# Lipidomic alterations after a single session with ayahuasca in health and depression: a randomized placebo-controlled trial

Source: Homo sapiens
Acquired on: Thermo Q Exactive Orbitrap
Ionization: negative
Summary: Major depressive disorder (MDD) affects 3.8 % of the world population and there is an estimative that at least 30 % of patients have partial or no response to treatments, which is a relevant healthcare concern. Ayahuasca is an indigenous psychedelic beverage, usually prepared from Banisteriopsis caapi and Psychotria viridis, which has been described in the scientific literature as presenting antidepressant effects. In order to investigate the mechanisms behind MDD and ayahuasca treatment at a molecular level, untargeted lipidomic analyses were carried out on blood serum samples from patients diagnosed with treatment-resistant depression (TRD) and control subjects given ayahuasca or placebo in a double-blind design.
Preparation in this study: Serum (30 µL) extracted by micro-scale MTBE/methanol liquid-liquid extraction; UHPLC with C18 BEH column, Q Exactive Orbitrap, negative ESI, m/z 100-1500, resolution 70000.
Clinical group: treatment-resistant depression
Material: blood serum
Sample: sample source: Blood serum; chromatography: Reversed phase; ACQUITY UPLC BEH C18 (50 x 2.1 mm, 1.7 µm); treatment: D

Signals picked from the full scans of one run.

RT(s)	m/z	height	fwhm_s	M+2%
333	216.989	1.5e5	14	-
333	336.952	9.7e4	5	-
334	465.280	1.1e5	6	-
334	140.973	1.0e5	6	-
334	222.976	1.1e5	31	-
335	817.579	1.1e5	9	-
335	283.192	9.9e4	60	-
336	217.012	3.1e5	82	-
336	336.894	1.1e5	14	-
336	660.349	1.0e5	4	-
336	227.129	9.2e4	18	-
337	457.998	1.3e5	12	-
337	451.875	1.1e5	3	-
337	219.999	9.6e4	12	-
337	217.108	9.4e4	63	-
340	141.011	2.7e5	17	-
343	217.014	3.3e5	97	-
343	415.306	1.5e5	8	-
343	259.155	1.3e5	19	-
344	378.985	9.9e4	32	-
345	178.095	1.2e5	62	-
345	171.020	1.0e5	24	-
345	257.103	9.4e4	56	-
346	217.087	1.6e5	35	-
346	457.229	1.6e5	6	-
346	217.017	1.6e5	17	-
346	351.252	1.1e5	6	-
346	619.301	9.9e4	20	-
347	360.193	2.5e5	6	-
347	421.299	2.5e5	8	-
347	289.909	1.5e5	41	-
347	425.276	1.4e5	9	-
347	141.061	1.3e5	37	-
347	424.856	9.8e4	69	-
347	332.884	9.7e4	14	-
347	243.160	9.4e4	13	-
347	447.271	2.3e5	5	-
347	523.256	2.1e5	7	-
347	690.560	1.8e5	6	-
347	407.265	1.2e5	19	-
347	187.134	1.1e5	31	-
347	368.241	1.1e5	4	-
347	294.179	9.7e4	12	-
348	599.242	1.3e5	5	-
348	221.067	1.0e5	80	-
349	141.011	2.7e5	12	-
349	257.139	1.5e5	12	-
349	433.955	1.3e5	22	-
349	490.873	1.0e5	10	-
349	689.558	3.6e5	6	-
349	264.946	2.2e5	30	-
349	465.334	1.2e5	12	-
349	283.135	1.0e5	4	-
351	140.973	1.2e5	21	-
352	178.963	1.2e5	35	-
352	163.040	1.2e5	63	-
352	469.311	9.4e4	14	-
353	428.915	1.3e5	7	-
353	142.910	1.0e5	53	-
354	188.898	2.5e5	116	-
354	300.081	9.6e4	42	-
354	141.062	1.2e5	9	-
354	209.004	9.3e4	38	-
356	373.897	2.3e5	48	-
357	141.011	2.9e5	27	-
357	146.960	1.8e5	11	-
357	591.280	9.1e4	17	-
357	334.897	2.2e5	148	-
357	241.181	1.1e5	88	-
358	237.950	1.0e5	35	-
359	248.080	1.6e5	6	-
360	415.307	2.2e5	9	-
360	417.322	9.2e4	35	-
361	216.989	1.5e5	10	-
361	465.280	1.1e5	10	-
361	401.218	9.4e4	27	-
362	301.129	9.6e4	9	-
362	309.280	4.2e5	7	-
362	147.963	2.1e5	95	-
362	543.229	9.8e4	14	-
362	431.228	9.6e4	34	-
363	224.993	1.8e5	5	-
363	393.905	1.6e5	40	-
363	412.874	9.2e4	114	-
363	213.077	9.1e4	12	-
364	239.129	1.2e5	80	-
364	194.928	1.1e5	110	-
365	418.913	1.1e5	12	-
367	275.026	1.1e5	96	-
367	122.033	1.0e5	56	-
367	183.005	9.6e4	77	-
367	146.960	1.7e5	20	-
367	480.309	1.4e5	6	-
367	344.999	1.2e5	25	-
368	365.889	1.2e5	85	-
368	298.247	1.2e5	10	-
368	259.119	9.2e4	32	-
370	428.915	9.3e4	17	-
370	408.870	9.1e4	20	-
372	229.108	9.2e4	37	-
373	604.361	1.8e5	6	-
373	147.970	9.3e4	19	-
373	227.129	1.3e5	30	-
374	216.989	1.7e5	16	-
374	290.906	1.0e5	33	-
375	230.028	9.5e4	46	-
376	469.312	1.1e5	13	-
376	356.977	1.1e5	74	-
376	233.979	1.0e5	52	-
377	364.928	1.1e5	93	-
377	216.915	9.3e4	5	-
378	125.900	1.0e5	29	-
378	229.045	9.4e4	15	-
378	146.960	1.6e5	14	-
378	145.087	1.0e5	7	-
379	318.037	1.1e5	25	-
380	217.086	1.3e5	12	-
380	403.306	3.8e5	6	-
380	469.885	1.7e5	70	-
380	127.997	1.2e5	24	-
382	197.963	2.2e5	114	-
382	391.316	9.9e4	104	-
384	140.913	1.4e5	43	-
384	457.998	1.2e5	70	-
384	299.150	1.1e5	28	-
384	407.265	9.8e4	30	-
384	136.863	9.5e4	6	-
385	217.089	1.5e5	43	-
385	276.931	1.2e5	33	-
386	387.203	9.6e4	65	-
387	295.920	1.9e5	36	-
387	146.960	1.6e5	4	-
387	372.865	1.1e5	72	-
387	175.097	1.0e5	60	-
387	116.080	1.0e5	50	-
387	300.262	9.4e4	11	-
388	217.086	1.3e5	17	-
388	243.160	1.0e5	42	-
388	569.222	9.6e4	22	-
388	234.929	9.5e4	77	-
389	216.988	1.5e5	14	-
389	428.915	1.3e5	15	-
389	140.973	1.2e5	11	-
389	347.878	1.1e5	42	-
389	271.228	1.0e5	59	-
389	245.103	9.8e4	25	-
389	572.805	9.5e4	12	-
390	616.326	1.2e5	86	-
390	233.978	1.0e5	5	-
390	451.875	9.4e4	14	-
393	396.983	1.2e5	42	-
393	113.061	9.7e4	56	-
394	591.280	9.6e4	29	-
394	336.952	9.4e4	29	-
395	246.994	1.0e5	30	-
396	165.041	9.3e4	42	-
396	141.011	2.7e5	29	-
396	580.362	1.1e5	10	-
397	311.295	2.0e5	6	-
397	217.017	1.3e5	9	-
397	473.281	1.0e5	8	-
399	465.280	1.5e5	10	-
399	357.192	1.0e5	23	-
399	313.238	1.0e5	16	-
399	118.041	9.3e4	77	-
399	336.894	1.2e5	65	-
399	188.972	9.9e4	83	-
400	285.207	1.1e5	19	-
401	229.144	9.4e4	22	-
402	146.960	1.6e5	16	-
402	157.994	9.7e4	7	-
402	171.020	9.5e4	21	-
402	140.973	1.1e5	9	-
403	140.986	1.1e5	23	-
403	204.026	9.8e4	84	-
404	385.970	1.4e5	80	-
404	300.081	1.0e5	32	-
404	352.949	9.7e4	26	-
404	189.980	9.7e4	26	-
404	178.963	9.3e4	64	-
404	163.076	9.4e4	9	-
404	407.281	9.2e4	9	-
405	255.961	1.1e5	11	-
406	465.335	9.6e4	4	-
407	224.023	1.1e5	85	-
407	141.011	2.6e5	15	-
409	131.061	1.0e5	6	-
409	242.176	2.3e5	20	-
409	130.992	2.3e5	55	-
411	490.873	9.4e4	12	-
412	113.061	1.0e5	38	-
412	187.134	1.0e5	15	-
412	176.981	9.1e4	63	-
412	347.878	1.1e5	46	-
412	423.384	1.0e5	95	-
412	318.037	1.0e5	11	-
412	343.037	9.6e4	5	-
413	355.978	4.7e5	117	-
413	216.918	1.6e5	61	-
413	142.910	1.1e5	33	-
413	219.999	9.2e4	43	-
414	616.326	1.0e5	7	-
414	231.087	9.4e4	8	-
415	141.011	2.7e5	14	-
415	190.895	2.0e5	77	-
415	146.960	1.6e5	22	-
415	442.866	1.2e5	41	-
415	396.146	9.9e4	24	-
415	343.176	9.7e4	10	-
415	297.280	2.3e5	12	-
415	234.929	1.0e5	42	-
416	213.015	1.0e5	6	-
416	345.155	9.4e4	15	-
417	461.349	1.0e5	5	-
417	290.906	9.9e4	19	-
417	408.870	9.5e4	55	-
418	241.181	1.0e5	58	-
418	301.011	9.6e4	58	-
419	249.150	9.7e4	35	-
420	424.856	9.5e4	44	-
421	543.229	1.0e5	67	-
422	216.989	1.4e5	22	-
422	480.309	1.1e5	14	-
422	343.176	1.1e5	20	-
422	230.028	1.0e5	48	-
422	217.108	9.9e4	37	-
422	270.252	1.1e5	9	-
423	636.349	3.8e5	11	-
424	146.972	2.0e5	116	-
424	434.932	1.6e5	33	-
424	236.953	1.4e5	104	-
424	407.265	1.0e5	18	-
425	712.335	1.4e5	8	-
425	163.040	9.5e4	46	-
425	140.986	1.0e5	19	-
426	393.278	3.7e5	6	32
427	243.160	1.2e5	23	-
427	237.950	9.8e4	58	-
428	346.878	3.7e5	119	-
428	146.971	1.4e5	115	-
428	403.306	1.4e5	8	-
428	161.045	9.8e4	49	-
428	168.030	1.1e5	106	-
428	415.234	9.6e4	33	-
429	159.103	1.1e5	66	-
430	711.289	1.9e5	6	-
430	140.973	1.3e5	14	-
430	387.026	1.1e5	45	-
430	381.337	9.5e4	20	-
432	183.005	9.6e4	28	-
433	435.861	9.9e4	3	-
433	209.004	9.8e4	16	-
434	141.011	2.5e5	22	-
434	141.061	1.4e5	29	-
435	175.097	1.0e5	57	-
437	141.012	2.7e5	10	-
437	223.028	9.1e4	8	-
438	209.969	5.9e5	117	-
439	146.960	1.6e5	28	-
439	465.280	1.4e5	11	-
439	364.928	9.1e4	17	-
440	153.092	1.0e5	10	-
442	259.155	9.1e4	7	-
444	231.087	1.0e5	17	-
444	217.017	1.3e5	19	-
444	465.335	9.2e4	5	-
445	112.002	1.2e5	24	-
445	221.999	1.2e5	22	-
446	431.228	9.6e4	60	-
446	408.870	9.2e4	31	-
446	134.865	1.9e5	23	-
446	286.951	9.5e4	6	-
446	253.145	9.1e4	5	-
447	141.011	3.0e5	12	-
447	186.114	1.2e5	17	-
447	375.166	1.1e5	15	-
448	123.902	3.5e5	53	-
448	513.302	3.0e5	7	-
448	445.258	2.5e5	8	-
448	100.934	2.0e5	7	-
448	510.329	1.7e5	7	-
448	417.554	1.5e5	7	-
448	418.296	1.5e5	4	-
448	311.296	1.2e5	7	-
448	539.346	9.3e4	10	-
449	618.299	5.0e5	9	21
449	591.280	4.4e5	5	45
449	490.250	4.1e5	8	-
449	125.900	1.9e5	6	-
449	417.097	1.8e5	7	-
449	227.129	1.6e5	7	-
449	689.557	1.5e5	4	-
449	298.156	1.4e5	3	-
449	358.951	1.3e5	15	-
449	221.067	1.2e5	39	-
449	104.332	1.2e5	6	-
449	639.264	9.7e4	7	-
449	353.014	5.8e5	7	67
449	380.032	5.7e5	8	-
449	420.297	4.9e5	7	-
449	280.974	3.5e5	15	-
449	252.979	2.5e5	16	-
449	531.284	1.9e5	7	-
449	282.971	1.8e5	11	-
449	417.549	1.8e5	8	-
449	216.988	1.2e5	6	-
450	250.981	5.7e5	46	-
450	132.868	3.3e5	24	-
450	141.011	2.7e5	7	-
450	116.921	1.3e5	15	-
450	161.045	1.2e5	22	-
450	142.012	1.1e5	10	-
450	497.316	9.9e4	9	-
450	476.985	9.1e4	14	-
450	139.023	9.1e4	6	-
451	227.165	1.5e5	74	-
451	217.089	1.4e5	15	-
451	285.207	1.0e5	11	-
451	217.108	1.0e5	42	-
452	217.014	2.9e5	32	-
452	270.898	1.4e5	18	-
453	141.063	1.3e5	14	-
453	157.050	1.3e5	42	-
453	360.017	1.0e5	7	-
454	188.898	2.4e5	31	-
454	146.972	1.6e5	20	-
454	203.030	1.4e5	10	-
454	236.953	1.3e5	27	-
454	178.963	1.1e5	11	-
454	282.948	9.1e4	6	-
455	141.011	2.9e5	34	-
455	129.019	1.3e5	15	-
456	614.984	1.1e5	14	-
456	223.798	1.1e5	9	-
456	230.028	9.8e4	15	-
457	255.949	1.2e5	13	-
457	216.989	1.2e5	5	-
457	190.895	1.7e5	20	-
457	146.960	1.5e5	12	-
458	168.030	9.8e4	23	-
458	389.182	9.2e4	7	-
459	229.045	9.5e4	9	-
460	197.963	1.8e5	20	-
461	209.004	1.0e5	9	-
462	435.861	1.1e5	6	-
462	216.988	1.1e5	15	-
462	396.983	9.2e4	10	-
463	352.949	1.0e5	56	-
463	118.041	9.5e4	18	-
463	201.077	1.2e5	28	-
463	146.971	1.1e5	20	-
464	301.129	1.0e5	12	-
465	469.885	1.4e5	11	-
465	146.960	1.2e5	9	-
465	256.919	1.2e5	23	-
466	572.805	1.0e5	20	-
466	364.928	9.1e4	19	-
467	173.045	1.3e5	32	-
467	433.955	1.0e5	23	-
467	140.986	9.1e4	12	-
468	334.993	9.2e4	18	-
468	805.439	1.5e5	8	-
468	224.993	1.0e5	7	-
468	142.012	9.4e4	9	-
469	202.029	1.5e5	5	-
469	259.119	1.4e5	21	-
469	410.163	1.1e5	18	-
470	217.014	2.2e5	10	-
470	285.207	1.3e5	18	-
470	465.038	1.2e5	12	-
470	218.963	9.1e4	26	-
471	255.949	9.3e4	10	-
471	394.981	1.2e5	5	-
471	359.208	1.0e5	11	-
471	463.292	9.7e4	7	-
472	375.894	1.5e5	31	-
472	391.305	1.2e5	13	-
473	315.145	1.3e5	18	-
473	624.236	2.4e5	44	-
473	162.020	1.6e5	18	-
473	183.033	1.1e5	4	-
473	178.963	9.1e4	8	-
474	246.994	1.5e5	34	-
474	257.103	1.1e5	7	-
475	341.270	1.1e5	9	-
475	283.155	1.1e5	7	-
475	225.113	1.0e5	56	-
476	178.095	1.2e5	12	-
476	588.307	1.2e5	3	-
476	229.144	1.1e5	45	-
476	182.989	1.1e5	9	-
476	435.861	9.7e4	8	-
476	125.043	9.5e4	8	-
476	580.362	1.5e5	15	-
476	187.134	1.2e5	37	-
476	146.960	1.1e5	12	-
476	372.866	9.9e4	29	-
476	165.041	9.4e4	13	-
476	332.884	9.0e4	24	-
477	625.236	1.7e5	31	-
